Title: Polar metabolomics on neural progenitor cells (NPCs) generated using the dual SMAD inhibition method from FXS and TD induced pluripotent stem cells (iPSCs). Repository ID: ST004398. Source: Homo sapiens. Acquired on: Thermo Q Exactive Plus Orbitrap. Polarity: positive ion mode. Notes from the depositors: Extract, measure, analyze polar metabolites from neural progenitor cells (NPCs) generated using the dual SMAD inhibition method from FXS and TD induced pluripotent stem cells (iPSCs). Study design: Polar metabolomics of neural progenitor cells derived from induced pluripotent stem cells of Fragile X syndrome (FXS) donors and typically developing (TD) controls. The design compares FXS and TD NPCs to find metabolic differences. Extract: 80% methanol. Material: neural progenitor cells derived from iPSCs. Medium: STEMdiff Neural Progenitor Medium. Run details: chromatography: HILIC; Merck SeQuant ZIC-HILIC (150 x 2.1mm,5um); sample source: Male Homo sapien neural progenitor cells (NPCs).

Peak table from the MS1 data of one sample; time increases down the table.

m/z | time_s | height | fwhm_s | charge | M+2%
494.565 | 229 | 5.5e4 | 13 | - | -
171.138 | 229 | 5.5e4 | 53 | - | -
172.146 | 229 | 5.4e4 | 16 | - | -
165.113 | 229 | 5.4e4 | 30 | - | -
216.158 | 229 | 5.1e4 | 20 | - | -
194.117 | 231 | 3.0e5 | 195 | - | -
181.097 | 231 | 5.2e4 | 13 | - | -
112.095 | 231 | 4.5e4 | 13 | - | -
277.128 | 231 | 4.5e4 | 11 | - | -
261.120 | 232 | 1.1e5 | 71 | - | -
122.060 | 232 | 6.6e4 | 19 | - | -
83.086 | 232 | 5.8e4 | 37 | - | -
217.118 | 232 | 5.3e4 | 24 | - | -
223.173 | 232 | 5.0e4 | 23 | - | -
327.077 | 232 | 4.8e4 | 11 | - | -
184.073 | 232 | 4.7e4 | 16 | - | -
186.112 | 232 | 4.4e4 | 23 | - | -
204.087 | 232 | 4.1e4 | 11 | - | -
151.061 | 233 | 7.2e4 | 24 | - | -
141.051 | 233 | 6.0e4 | 27 | - | -
126.091 | 233 | 5.9e4 | 57 | - | -
192.102 | 233 | 5.3e4 | 50 | - | -
235.080 | 233 | 5.2e4 | 6 | - | -
212.033 | 233 | 4.5e4 | 16 | - | -
213.123 | 233 | 4.2e4 | 10 | - | -
85.029 | 235 | 8.2e4 | 27 | - | -
138.091 | 235 | 5.4e4 | 16 | - | -
286.237 | 235 | 4.8e4 | 46 | - | -
136.076 | 236 | 8.0e4 | 100 | - | -
141.077 | 236 | 7.3e4 | 56 | - | -
180.113 | 236 | 5.1e4 | 9 | - | -
97.992 | 236 | 5.1e4 | 9 | - | -
125.038 | 236 | 4.9e4 | 43 | - | -
186.008 | 236 | 4.6e4 | 26 | - | -
171.157 | 236 | 4.1e4 | 16 | - | -
128.954 | 238 | 4.9e5 | 61 | - | -
150.112 | 238 | 1.5e5 | 24 | - | -
312.130 | 238 | 1.2e5 | 13 | - | -
193.095 | 238 | 1.1e5 | 87 | - | -
560.470 | 238 | 6.5e4 | 66 | - | -
316.187 | 238 | 5.1e4 | 23 | - | -
226.180 | 238 | 4.9e4 | 30 | - | -
180.088 | 238 | 4.5e4 | 9 | - | -
146.980 | 239 | 3.9e5 | 9 | - | -
254.102 | 239 | 1.2e5 | 19 | - | -
408.272 | 239 | 5.5e4 | 7 | - | -
269.160 | 241 | 1.1e5 | 36 | - | -
164.037 | 241 | 9.8e4 | 20 | - | -
339.264 | 241 | 7.5e4 | 84 | - | -
233.151 | 241 | 6.8e4 | 20 | - | -
245.059 | 241 | 4.9e4 | 11 | - | -
194.154 | 241 | 4.5e4 | 14 | - | -
392.287 | 241 | 4.3e4 | 14 | - | -
156.102 | 242 | 1.5e5 | 46 | - | -
88.048 | 242 | 9.2e4 | 67 | - | -
173.081 | 242 | 5.0e4 | 23 | - | -
189.123 | 244 | 9.0e4 | 51 | - | -
274.139 | 244 | 6.5e4 | 10 | - | -
234.185 | 246 | 1.3e5 | 171 | - | -
165.091 | 246 | 4.5e4 | 7 | - | -
146.154 | 246 | 4.3e4 | 13 | - | -
228.232 | 248 | 2.6e5 | 184 | - | -
489.212 | 248 | 2.3e5 | 14 | - | -
306.072 | 248 | 1.2e5 | 17 | - | -
172.042 | 248 | 1.2e5 | 36 | - | -
168.069 | 248 | 1.1e5 | 17 | - | -
284.331 | 248 | 1.0e5 | 35 | - | -
71.074 | 248 | 7.3e4 | 14 | - | -
168.113 | 248 | 6.7e4 | 37 | - | -
89.060 | 248 | 6.4e4 | 57 | - | -
199.108 | 248 | 6.1e4 | 11 | - | -
176.143 | 248 | 6.0e4 | 48 | - | -
197.128 | 248 | 5.8e4 | 54 | - | -
181.097 | 248 | 5.5e4 | 13 | - | -
222.081 | 249 | 2.2e5 | 20 | - | -
262.069 | 249 | 1.8e5 | 26 | - | -
150.102 | 249 | 1.4e5 | 164 | - | -
137.071 | 249 | 1.3e5 | 161 | - | -
112.112 | 249 | 9.2e4 | 14 | - | -
177.077 | 249 | 8.9e4 | 47 | - | -
72.045 | 249 | 8.7e4 | 101 | - | -
313.175 | 249 | 8.6e4 | 130 | - | -
531.407 | 249 | 8.6e4 | 94 | - | -
120.056 | 249 | 6.2e4 | 21 | - | -
267.159 | 249 | 6.0e4 | 33 | - | -
285.094 | 249 | 5.7e4 | 20 | - | -
664.456 | 249 | 5.1e4 | 23 | - | -
266.079 | 251 | 5.1e5 | 27 | - | -
676.293 | 251 | 2.3e5 | 20 | 1 | -
222.150 | 251 | 2.1e5 | 17 | - | -
392.221 | 251 | 1.7e5 | 27 | - | -
100.040 | 251 | 1.6e5 | 179 | - | -
253.158 | 251 | 6.7e4 | 7 | - | -
209.153 | 251 | 5.9e4 | 50 | - | -
222.107 | 252 | 6.6e5 | 20 | - | -
225.114 | 252 | 5.8e5 | 18 | - | -
433.203 | 252 | 5.7e5 | 17 | 1 | -
688.311 | 252 | 4.0e5 | 16 | - | -
709.390 | 252 | 2.2e5 | 13 | 1 | -
487.188 | 252 | 2.0e5 | 16 | - | -
